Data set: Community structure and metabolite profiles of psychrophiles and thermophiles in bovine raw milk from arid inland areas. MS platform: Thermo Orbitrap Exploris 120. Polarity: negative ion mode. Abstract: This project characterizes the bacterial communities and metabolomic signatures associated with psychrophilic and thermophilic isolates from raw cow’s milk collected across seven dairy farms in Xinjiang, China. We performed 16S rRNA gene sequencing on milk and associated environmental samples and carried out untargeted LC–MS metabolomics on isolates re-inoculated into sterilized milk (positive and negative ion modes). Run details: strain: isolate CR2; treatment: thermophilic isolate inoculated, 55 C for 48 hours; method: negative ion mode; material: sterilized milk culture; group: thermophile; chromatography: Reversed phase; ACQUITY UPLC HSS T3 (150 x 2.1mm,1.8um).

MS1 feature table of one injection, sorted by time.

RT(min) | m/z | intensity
5.71 | 148.0441 | 2.3e4
5.71 | 383.1434 | 5.8e4
5.71 | 526.1173 | 5.5e4
5.71 | 541.0771 | 4.0e4
5.71 | 499.1500 | 3.9e4
5.71 | 173.8292 | 3.5e4
5.71 | 232.9252 | 3.3e4
5.71 | 885.4699 | 3.3e4
5.71 | 328.1143 | 3.2e4
5.71 | 411.3849 | 2.6e4
5.72 | 425.1100 | 2.2e5
5.72 | 320.0394 | 1.3e5
5.72 | 393.1722 | 1.0e5
5.72 | 271.0618 | 9.4e4
5.72 | 685.2767 | 8.3e4
5.72 | 787.2910 | 7.7e4
5.72 | 657.4606 | 5.3e4
5.72 | 651.3776 | 4.0e4
5.72 | 365.2367 | 3.5e4
5.72 | 553.1784 | 5.9e4
5.72 | 433.8395 | 5.0e4
5.72 | 475.1153 | 3.8e4
5.72 | 387.1152 | 3.6e4
5.72 | 485.3277 | 3.4e4
5.72 | 675.3570 | 3.2e4
5.72 | 196.9848 | 2.1e4
5.73 | 169.8344 | 2.0e5
5.73 | 805.3015 | 1.1e5
5.73 | 639.3726 | 7.7e4
5.73 | 435.8366 | 7.0e4
5.73 | 632.3156 | 2.0e4
5.73 | 827.1647 | 4.8e4
5.73 | 394.0370 | 3.4e4
5.73 | 507.3546 | 3.2e4
5.73 | 112.0519 | 3.1e4
5.73 | 409.1668 | 2.6e4
5.73 | 289.1814 | 2.2e4
5.74 | 653.2727 | 8.6e4
5.74 | 393.1047 | 7.0e4
5.74 | 349.2057 | 5.4e4
5.74 | 447.1575 | 2.9e4
5.74 | 361.1666 | 2.9e4
5.74 | 422.2166 | 2.3e4
5.74 | 638.3693 | 2.0e5
5.74 | 773.2965 | 1.3e5
5.74 | 583.1998 | 1.3e5
5.74 | 383.1872 | 3.2e4
5.74 | 505.0973 | 3.0e4
5.74 | 449.2707 | 3.0e4
5.74 | 659.3611 | 2.7e4
5.74 | 430.1963 | 2.6e4
5.74 | 117.0196 | 2.5e4
5.74 | 395.1535 | 2.5e4
5.74 | 873.6804 | 2.0e4
5.75 | 755.2861 | 9.4e4
5.75 | 501.0564 | 7.6e4
5.75 | 440.2089 | 6.1e4
5.75 | 178.0512 | 3.1e4
5.75 | 334.0512 | 2.3e4
5.75 | 309.2078 | 2.3e5
5.75 | 799.3663 | 8.9e4
5.75 | 312.2269 | 3.8e4
5.75 | 310.1020 | 3.2e4
5.75 | 347.2001 | 3.1e4
5.76 | 193.0873 | 4.0e4
5.76 | 877.3422 | 3.7e4
5.76 | 551.3819 | 3.6e4
5.76 | 497.1525 | 3.4e4
5.76 | 581.3016 | 3.4e4
5.76 | 641.2688 | 3.0e4
5.76 | 396.1905 | 3.0e4
5.76 | 509.2896 | 1.2e5
5.76 | 783.4224 | 4.1e4
5.76 | 313.1815 | 3.4e4
5.76 | 361.2005 | 3.4e4
5.76 | 859.3333 | 3.1e4
5.76 | 517.2619 | 3.0e4
5.76 | 440.1804 | 3.0e4
5.76 | 405.3039 | 2.9e4
5.77 | 579.0340 | 1.4e5
5.77 | 327.1641 | 6.3e4
5.77 | 473.3282 | 6.1e4
5.77 | 895.2620 | 4.0e4
5.77 | 619.2763 | 2.5e4
5.77 | 349.0086 | 2.2e4
5.77 | 278.2213 | 1.9e4
5.77 | 437.2229 | 1.5e5
5.77 | 473.2922 | 6.2e4
5.77 | 577.1840 | 4.3e4
5.77 | 303.2335 | 3.5e4
5.77 | 360.2763 | 3.4e4
5.77 | 140.9865 | 2.8e4
5.77 | 196.9848 | 2.0e4
5.78 | 327.0879 | 5.8e4
5.78 | 327.2547 | 5.3e4
5.78 | 980.6304 | 4.6e4
5.78 | 874.6697 | 3.8e4
5.78 | 823.3670 | 3.4e4
5.78 | 709.1639 | 3.1e4
5.78 | 393.0173 | 6.9e4
5.78 | 281.2128 | 6.6e4
5.78 | 239.1293 | 3.7e4
5.78 | 469.2629 | 3.6e4
5.78 | 630.3895 | 3.5e4
5.78 | 427.1770 | 3.1e4
5.78 | 645.1523 | 3.0e4
5.78 | 459.0240 | 2.4e4
5.79 | 409.2356 | 1.8e5
5.79 | 700.4383 | 5.2e4
5.79 | 475.1995 | 4.7e4
5.79 | 345.2651 | 4.6e4
5.79 | 675.3582 | 4.5e4
5.79 | 151.0153 | 3.6e4
5.79 | 483.0480 | 3.4e4
5.79 | 455.0283 | 2.6e5
5.79 | 711.3382 | 8.7e4
5.79 | 647.0400 | 6.5e4
5.79 | 148.0441 | 3.7e4
5.79 | 607.2935 | 2.8e4
5.79 | 432.3338 | 2.8e4
5.80 | 592.1001 | 2.2e5
5.80 | 565.0810 | 1.4e5
5.80 | 785.4751 | 1.3e5
5.80 | 411.1092 | 6.1e4
5.80 | 793.2966 | 5.3e4
5.80 | 122.0251 | 5.2e4
5.80 | 555.1030 | 5.1e4
5.80 | 490.1868 | 4.0e4
5.80 | 567.0786 | 3.7e4
5.80 | 717.5283 | 3.2e4
5.80 | 597.0457 | 9.6e4
5.80 | 697.3928 | 3.9e4
5.80 | 548.2992 | 3.8e4
5.80 | 828.5778 | 3.6e4
5.80 | 714.4511 | 3.1e4
5.80 | 129.0197 | 3.1e4
5.80 | 142.9293 | 2.8e4
5.80 | 766.5396 | 2.8e4
5.80 | 182.9889 | 2.7e4
5.81 | 719.3915 | 6.5e4
5.81 | 675.0350 | 5.3e4
5.81 | 778.5619 | 4.1e4
5.81 | 605.2973 | 3.5e4
5.81 | 729.4209 | 3.4e4
5.81 | 581.4354 | 3.0e4
5.81 | 855.4244 | 6.0e4
5.81 | 113.0247 | 2.9e4
5.81 | 127.0152 | 2.5e4
5.82 | 632.3162 | 3.7e4
5.82 | 323.2236 | 3.7e4
5.82 | 609.3595 | 3.5e4
5.82 | 742.3416 | 3.2e4
5.82 | 533.3160 | 2.8e4
5.82 | 453.2656 | 3.4e4
5.83 | 539.1282 | 4.1e4
5.83 | 651.2582 | 3.7e4
5.83 | 690.1407 | 3.5e4
5.83 | 284.2682 | 3.4e4
5.83 | 134.0475 | 3.2e4
5.83 | 759.4021 | 3.0e4
5.83 | 929.6075 | 3.0e4
5.83 | 313.2391 | 2.3e5
5.83 | 889.4973 | 4.5e4
5.83 | 365.2702 | 4.2e4
5.83 | 183.0051 | 2.9e4
5.83 | 377.0863 | 2.8e4
5.83 | 315.8943 | 2.6e4
5.84 | 860.5360 | 1.5e5
5.84 | 420.2016 | 2.9e4
5.84 | 773.1769 | 2.9e4
5.84 | 508.3506 | 2.7e4
5.84 | 439.1952 | 2.6e4
5.84 | 509.2898 | 2.9e5
5.84 | 731.3697 | 1.0e5
5.84 | 507.2759 | 5.4e4
5.84 | 341.2703 | 4.5e4
5.84 | 707.4887 | 3.6e4
5.84 | 140.9833 | 3.3e4
5.84 | 856.6084 | 3.2e4
5.85 | 965.3993 | 1.8e5
5.85 | 547.2840 | 1.3e5
5.85 | 489.1313 | 1.0e5
5.85 | 655.3056 | 3.9e4
5.85 | 737.1318 | 3.4e4
5.85 | 647.4675 | 3.2e4
5.85 | 370.2448 | 3.0e4
5.85 | 849.6490 | 2.9e4
5.85 | 127.0152 | 2.7e4
5.85 | 849.5991 | 2.6e4
5.85 | 585.2092 | 1.5e5
5.85 | 947.3890 | 1.5e5
5.85 | 347.0111 | 1.4e5
5.85 | 451.1718 | 4.8e4
5.85 | 218.9638 | 4.2e4
5.85 | 151.0153 | 3.8e4
5.85 | 891.5072 | 2.9e4
5.86 | 449.1742 | 1.2e5
5.86 | 733.4084 | 6.3e4
5.86 | 211.1344 | 6.1e4
5.86 | 598.0465 | 5.7e4
